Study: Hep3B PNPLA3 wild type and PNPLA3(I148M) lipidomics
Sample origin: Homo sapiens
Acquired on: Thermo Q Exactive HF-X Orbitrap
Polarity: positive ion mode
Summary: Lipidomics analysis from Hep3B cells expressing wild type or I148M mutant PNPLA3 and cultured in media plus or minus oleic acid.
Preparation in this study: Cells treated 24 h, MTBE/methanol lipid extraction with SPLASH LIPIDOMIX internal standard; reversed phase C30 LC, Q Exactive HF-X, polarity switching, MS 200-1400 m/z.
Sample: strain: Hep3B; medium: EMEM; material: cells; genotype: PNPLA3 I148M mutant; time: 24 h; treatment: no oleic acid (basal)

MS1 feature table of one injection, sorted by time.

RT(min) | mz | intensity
10.45 | 532.4698 | 1.6e6
10.45 | 907.5319 | 8.9e5
10.45 | 867.5780 | 7.2e5
10.46 | 702.6509 | 7.0e6
10.46 | 726.5063 | 5.4e6
10.46 | 797.5299 | 3.0e6
10.46 | 716.5680 | 2.2e6
10.46 | 708.6094 | 1.4e6
10.46 | 691.5735 | 1.4e6
10.46 | 929.5951 | 1.2e6
10.46 | 727.6703 | 1.0e6
10.46 | 573.4876 | 8.6e5
10.46 | 849.5487 | 8.5e5
10.46 | 738.5448 | 8.0e5
10.46 | 647.6455 | 7.9e5
10.48 | 862.6250 | 2.6e6
10.48 | 816.5487 | 1.6e6
10.48 | 698.5557 | 1.5e6
10.48 | 884.6061 | 1.1e6
10.48 | 227.0701 | 9.0e5
10.48 | 561.4872 | 8.6e5
10.48 | 762.5074 | 8.4e5
10.48 | 666.6019 | 6.7e5
10.49 | 729.6611 | 3.7e6
10.49 | 755.5570 | 3.3e6
10.49 | 651.5345 | 1.7e6
10.49 | 690.5397 | 1.1e6
10.49 | 859.6035 | 1.0e6
10.49 | 889.5722 | 8.6e5
10.49 | 909.5443 | 8.0e5
10.49 | 836.5910 | 6.5e5
10.49 | 820.5204 | 6.1e5
10.51 | 750.5641 | 6.7e6
10.51 | 928.5911 | 2.4e6
10.51 | 699.6033 | 1.0e6
10.51 | 734.5669 | 8.9e5
10.51 | 911.5631 | 6.8e5
10.51 | 930.5989 | 6.6e5
10.54 | 740.5566 | 8.7e5
10.55 | 790.5377 | 2.6e6
10.55 | 1501.1021 | 8.6e5
10.57 | 748.5106 | 4.8e6
10.57 | 1478.1150 | 2.2e6
10.58 | 890.5749 | 5.8e6
10.58 | 1485.1335 | 1.7e6
10.58 | 599.5032 | 1.2e6
10.60 | 613.5190 | 4.7e6
10.60 | 916.5898 | 2.6e6
10.60 | 1433.1041 | 2.6e6
10.60 | 873.5500 | 2.4e6
10.60 | 639.5334 | 2.0e6
10.60 | 1455.0901 | 1.5e6
10.60 | 611.5028 | 1.5e6
10.60 | 1421.1045 | 1.3e6
10.60 | 1483.1173 | 1.2e6
10.60 | 391.7771 | 1.1e6
10.60 | 1443.0921 | 9.1e5
10.60 | 700.1382 | 8.9e5
10.60 | 711.0886 | 8.3e5
10.60 | 1497.1345 | 7.7e5
10.61 | 703.5158 | 5.8e6
10.61 | 685.5680 | 3.6e6
10.61 | 1428.1236 | 3.6e6
10.61 | 703.6671 | 3.1e6
10.61 | 703.2335 | 2.3e6
10.61 | 1448.1248 | 2.0e6
10.61 | 722.5466 | 1.5e6
10.63 | 703.9129 | 2.3e6
10.63 | 1076.8406 | 1.1e6
10.63 | 1467.0965 | 1.1e6
10.64 | 709.0589 | 7.1e6
10.64 | 698.1526 | 7.0e6
10.64 | 727.5613 | 4.1e6
10.64 | 699.1437 | 3.1e6
10.64 | 710.0733 | 3.0e6
10.64 | 1459.1196 | 2.2e6
10.66 | 810.5283 | 8.3e6
10.66 | 1445.1259 | 4.6e6
10.66 | 667.6141 | 3.9e6
10.67 | 704.6353 | 3.1e6
10.68 | 742.5614 | 8.2e6
10.68 | 1548.1181 | 1.8e6
10.68 | 703.7102 | 1.6e6
10.70 | 536.5037 | 7.1e6
10.70 | 569.5415 | 3.5e6
10.70 | 702.6525 | 3.4e6
10.70 | 376.3952 | 3.4e6
10.70 | 1550.1230 | 2.3e6
10.70 | 850.6038 | 1.8e6
10.70 | 563.5038 | 1.7e6
10.70 | 1531.1169 | 1.7e6
10.70 | 774.5268 | 1.4e6
10.70 | 302.7868 | 6.4e5
10.72 | 1409.1039 | 5.5e6
10.72 | 776.5812 | 4.5e6
10.72 | 661.5284 | 3.5e6
10.72 | 908.6154 | 3.0e6
10.72 | 201.6437 | 1.3e6
10.72 | 201.8897 | 1.2e6
10.72 | 702.5357 | 1.0e6
10.72 | 365.3047 | 9.7e5
10.72 | 201.8942 | 9.2e5
10.73 | 844.5256 | 3.4e6
10.73 | 813.3035 | 2.2e6
10.73 | 799.9166 | 2.1e6
10.73 | 1463.0857 | 2.0e6
10.73 | 201.6384 | 2.0e6
10.73 | 1562.1143 | 1.7e6
10.73 | 1588.1299 | 1.6e6
10.73 | 688.4910 | 1.4e6
10.73 | 302.7918 | 1.4e6
10.74 | 665.6549 | 4.8e6
10.74 | 1638.1463 | 2.8e6
10.74 | 800.9099 | 1.3e6
10.74 | 1577.1355 | 1.2e6
10.74 | 1537.1048 | 1.0e6
10.76 | 746.4972 | 1.3e6
10.78 | 854.5664 | 5.4e6
10.78 | 760.6288 | 3.5e6
10.78 | 1451.0860 | 1.5e6
10.78 | 805.5552 | 1.4e6
10.78 | 739.6890 | 1.1e6
10.79 | 701.0831 | 5.6e6
10.79 | 712.0579 | 5.0e6
10.79 | 858.5994 | 3.8e6
10.79 | 1462.0831 | 2.7e6
10.79 | 702.0742 | 2.3e6
10.79 | 713.0727 | 2.2e6
10.79 | 1444.1794 | 1.8e6
10.79 | 1434.0513 | 1.6e6
10.79 | 1487.0829 | 1.6e6
10.79 | 729.4849 | 1.4e6
10.79 | 1477.1033 | 1.2e6
10.79 | 1486.0780 | 9.9e5
10.80 | 737.6389 | 4.2e6
10.80 | 1424.0629 | 2.7e6
10.82 | 744.4960 | 6.6e6
10.82 | 706.1985 | 2.8e6
10.82 | 1081.2851 | 2.2e6
10.82 | 1450.0829 | 1.7e6
10.82 | 302.7893 | 1.2e6
10.83 | 859.6031 | 2.2e6
10.86 | 1488.0984 | 3.7e6
10.86 | 722.5530 | 2.4e6
10.86 | 1570.0847 | 2.1e6
10.88 | 1597.1015 | 2.2e6
10.89 | 770.5074 | 5.3e6
10.89 | 786.5022 | 4.1e6
10.89 | 1564.1304 | 3.8e6
10.89 | 1473.0627 | 3.2e6
10.91 | 1476.0927 | 1.9e6
10.92 | 682.5605 | 7.5e6
10.92 | 520.5091 | 3.4e6
10.92 | 878.5734 | 2.7e6
10.92 | 1487.0845 | 1.6e6
10.94 | 820.5862 | 4.9e6
10.95 | 904.5889 | 3.8e6
10.96 | 727.7828 | 5.1e6
10.96 | 739.3994 | 4.8e6
10.96 | 1847.3622 | 2.6e6
10.98 | 650.5224 | 5.4e6
10.98 | 732.1936 | 4.9e6
10.98 | 732.9339 | 4.7e6
10.98 | 664.4917 | 4.6e6
10.98 | 1464.9940 | 1.8e6
10.98 | 628.5396 | 1.6e6
10.99 | 733.9167 | 2.3e6
10.99 | 733.6785 | 2.3e6
11.01 | 1580.0662 | 4.7e6
11.01 | 733.1927 | 2.5e6
11.02 | 1548.1004 | 7.6e6
11.02 | 732.1795 | 3.4e6
11.05 | 732.3883 | 2.6e6
11.07 | 1572.1001 | 6.4e6
11.07 | 1518.1347 | 5.7e6
11.07 | 911.5644 | 2.9e6
11.08 | 782.6534 | 7.5e6
11.08 | 776.2072 | 3.6e6
11.08 | 302.7897 | 1.9e6
11.09 | 214.3633 | 4.8e6
11.09 | 789.0037 | 2.9e6
11.09 | 758.6732 | 2.8e6
11.09 | 760.6163 | 2.1e6
11.11 | 758.5042 | 5.2e6
11.11 | 884.6147 | 4.7e6
11.11 | 732.4318 | 4.1e6
11.12 | 1488.0970 | 2.8e6
11.14 | 854.5745 | 8.0e6
11.14 | 804.5498 | 6.9e6
11.14 | 1590.1463 | 5.2e6
11.14 | 1597.1147 | 1.8e6
11.15 | 752.5230 | 4.7e6
11.17 | 1619.1084 | 1.5e6
11.18 | 1591.1525 | 5.0e6
11.18 | 1595.1089 | 3.5e6
11.18 | 1646.1296 | 1.5e6
11.21 | 863.5624 | 7.0e6
11.21 | 214.3659 | 4.0e6
11.21 | 1406.0203 | 2.7e6
11.22 | 862.5587 | 3.0e6
11.22 | 1569.0899 | 3.0e6
11.24 | 1430.0219 | 2.9e6
11.24 | 830.5678 | 2.7e6
11.24 | 1645.1238 | 2.3e6
11.24 | 1616.1596 | 2.2e6
11.24 | 1451.0777 | 1.7e6
11.25 | 651.5344 | 5.4e6
11.25 | 1552.0560 | 2.8e6
11.25 | 746.4456 | 1.6e6
11.25 | 837.5930 | 1.5e6
11.27 | 748.5473 | 1.5e6
11.27 | 738.5056 | 1.2e6
11.27 | 202.1428 | 1.2e6
11.28 | 1548.0995 | 6.2e6
11.28 | 1576.0534 | 5.1e6
11.28 | 842.5693 | 4.2e6
11.28 | 1604.0810 | 2.1e6
11.28 | 524.5035 | 1.7e6
11.30 | 1434.0409 | 1.6e6
11.31 | 1503.0463 | 2.2e6
11.33 | 1567.1481 | 5.5e6
11.33 | 1574.1128 | 2.9e6
11.33 | 1602.0742 | 2.2e6
11.33 | 758.1835 | 1.8e6
11.33 | 734.6655 | 1.7e6
11.33 | 1605.0868 | 1.4e6
11.34 | 836.6007 | 3.0e6
11.34 | 1478.1179 | 1.6e6
11.36 | 1603.0783 | 4.5e6
11.36 | 788.5177 | 2.5e6
11.36 | 758.4196 | 1.6e6
11.37 | 551.5032 | 4.7e6
11.37 | 1627.0804 | 4.3e6
11.37 | 758.6960 | 2.6e6
11.37 | 1593.1689 | 1.3e6
11.40 | 1528.0573 | 2.7e6
11.40 | 779.5408 | 2.1e6
11.40 | 1619.1104 | 2.1e6
11.40 | 758.9445 | 2.0e6
11.40 | 341.3048 | 1.7e6
11.40 | 758.1721 | 1.7e6
11.40 | 932.6166 | 1.5e6
11.41 | 1645.1266 | 7.9e6
11.41 | 1791.1493 | 5.1e6
11.41 | 909.5464 | 3.3e6
11.41 | 579.5257 | 3.1e6
11.41 | 760.3724 | 2.1e6
11.41 | 772.7779 | 2.1e6
11.41 | 765.7266 | 1.9e6
11.41 | 758.1958 | 1.4e6
11.41 | 768.5019 | 1.4e6
11.41 | 761.3625 | 1.2e6
11.41 | 736.5861 | 1.1e6
11.43 | 758.5044 | 6.1e6
11.43 | 749.5332 | 5.1e6
11.43 | 758.4645 | 3.2e6
11.43 | 1671.1419 | 2.4e6
11.43 | 1515.0606 | 2.1e6
11.43 | 302.7938 | 1.5e6
11.46 | 1519.1426 | 3.3e6
11.46 | 1679.1128 | 1.4e6
11.46 | 1570.1714 | 1.4e6
11.47 | 778.5379 | 3.6e6
11.47 | 1558.0838 | 3.0e6
11.48 | 913.5798 | 2.3e6
11.48 | 758.6962 | 2.1e6
11.48 | 667.6130 | 1.1e6
11.50 | 930.6061 | 6.8e6
11.50 | 653.5494 | 4.5e6
11.50 | 1568.1601 | 3.9e6
11.50 | 796.5243 | 1.7e6
11.50 | 1576.1308 | 1.7e6
11.50 | 738.6458 | 1.2e6
11.50 | 731.5402 | 1.2e6
11.50 | 784.9899 | 9.5e5
11.51 | 764.7104 | 4.0e6
11.51 | 752.5001 | 3.8e6
11.51 | 791.0445 | 2.8e6
11.51 | 778.2038 | 2.7e6
11.51 | 779.1935 | 1.2e6
11.53 | 1509.0737 | 2.5e6
11.53 | 652.5386 | 1.6e6
11.53 | 540.4467 | 1.3e6
11.53 | 833.5879 | 1.1e6
11.53 | 656.5239 | 7.1e5
11.54 | 1474.0838 | 7.2e6
11.54 | 790.5763 | 2.6e6
11.54 | 1448.0662 | 1.9e6
11.54 | 850.5591 | 1.0e6
11.56 | 1432.0377 | 2.4e6
11.56 | 822.5411 | 1.4e6
11.56 | 792.0584 | 1.1e6
11.56 | 1450.0748 | 1.0e6
11.56 | 707.4902 | 7.1e5
11.57 | 738.5046 | 3.0e6
11.57 | 1522.0858 | 1.4e6
11.57 | 816.5506 | 1.2e6
11.57 | 910.6318 | 8.0e5
11.57 | 482.4046 | 7.9e5
11.59 | 1458.0525 | 5.4e6
11.59 | 723.5100 | 3.2e6
11.60 | 636.4961 | 1.9e6
11.60 | 758.6730 | 1.7e6
11.60 | 1504.0539 | 1.5e6
11.60 | 1530.0595 | 1.4e6
11.60 | 828.6230 | 8.9e5
11.62 | 1503.1103 | 1.8e6
11.62 | 1528.0444 | 1.2e6
11.63 | 1527.1189 | 4.4e6
11.63 | 765.5237 | 2.8e6
11.63 | 1571.1084 | 2.1e6
11.63 | 736.6611 | 1.2e6
11.63 | 802.6063 | 1.1e6
11.63 | 1570.0962 | 9.5e5
11.64 | 1484.0673 | 7.0e6
11.64 | 781.5550 | 6.1e6
11.64 | 846.5996 | 5.0e6
11.64 | 834.5287 | 2.8e6
11.64 | 816.5901 | 2.7e6
11.64 | 665.6560 | 1.9e6
11.64 | 1578.0696 | 1.2e6
11.64 | 1624.0781 | 1.2e6
11.64 | 282.2789 | 1.2e6
11.64 | 1597.1241 | 9.5e5
11.64 | 564.5340 | 7.4e5
11.66 | 1554.0717 | 5.4e6
11.66 | 748.4872 | 1.2e6
11.66 | 600.4678 | 8.7e5
11.66 | 1575.0708 | 8.4e5
11.66 | 496.4200 | 7.2e5
11.67 | 1462.0812 | 2.1e6
11.69 | 1596.1165 | 1.5e6
11.69 | 714.9348 | 1.2e6
11.70 | 728.5221 | 2.7e6
11.70 | 653.5495 | 2.7e6
11.70 | 1478.1152 | 2.3e6
11.70 | 1452.0986 | 1.3e6
11.70 | 864.5699 | 1.2e6
11.70 | 726.2363 | 9.9e5
11.72 | 690.5425 | 2.9e6
11.72 | 1495.1455 | 2.6e6
11.72 | 584.4729 | 8.2e5
11.73 | 1473.1581 | 3.4e6
11.73 | 1565.1440 | 1.5e6
11.73 | 860.5398 | 1.3e6
11.75 | 774.5428 | 7.2e6
11.75 | 1511.1765 | 5.8e6
11.75 | 753.5488 | 4.4e6
11.75 | 1485.1600 | 3.0e6
11.75 | 1591.1591 | 1.1e6
11.75 | 665.5972 | 6.7e5
11.76 | 791.5742 | 1.8e6
11.76 | 1466.1110 | 1.3e6
11.78 | 615.5344 | 2.0e6
11.78 | 751.5995 | 1.9e6
11.78 | 753.2349 | 1.5e6
11.78 | 886.6304 | 1.3e6
11.79 | 1537.1913 | 6.4e6
11.79 | 1506.2223 | 6.3e6
11.79 | 892.5898 | 1.8e6
11.79 | 1561.1877 | 1.7e6
11.79 | 1469.1229 | 1.3e6
11.79 | 1597.1203 | 1.1e6
11.81 | 1504.1331 | 3.3e6
11.81 | 759.6950 | 3.2e6
11.81 | 1533.1558 | 1.8e6
11.81 | 760.7086 | 1.5e6
11.81 | 313.2733 | 1.4e6
11.82 | 1499.1746 | 7.6e6
11.82 | 784.6697 | 3.9e6
11.82 | 1569.1656 | 3.4e6
11.82 | 214.3642 | 2.6e6
11.82 | 792.0598 | 1.1e6
11.82 | 1498.1632 | 9.8e5
11.83 | 1530.1463 | 6.5e6
11.83 | 1592.1619 | 1.8e6
11.83 | 1580.1612 | 1.1e6
11.83 | 784.9897 | 9.1e5
11.85 | 1492.1295 | 3.9e6
11.85 | 1505.1325 | 3.1e6
11.85 | 834.6468 | 1.1e6
11.85 | 1467.1208 | 1.1e6
11.86 | 603.5340 | 7.2e6
11.86 | 880.5894 | 5.2e6
11.86 | 784.6500 | 4.4e6
11.86 | 1568.1610 | 3.5e6
11.86 | 1554.1441 | 2.6e6
11.86 | 831.5700 | 1.5e6
11.86 | 1562.1927 | 1.4e6
11.86 | 678.5062 | 1.3e6
11.86 | 1618.1731 | 8.5e5
11.88 | 1052.7084 | 3.3e6
11.88 | 341.3045 | 2.6e6
11.88 | 863.5624 | 1.8e6
11.88 | 777.5636 | 1.6e6
11.88 | 302.7897 | 1.0e6
11.89 | 752.5688 | 2.3e6
11.89 | 848.6168 | 1.5e6
11.89 | 1545.1611 | 1.4e6
11.89 | 746.1960 | 8.6e5
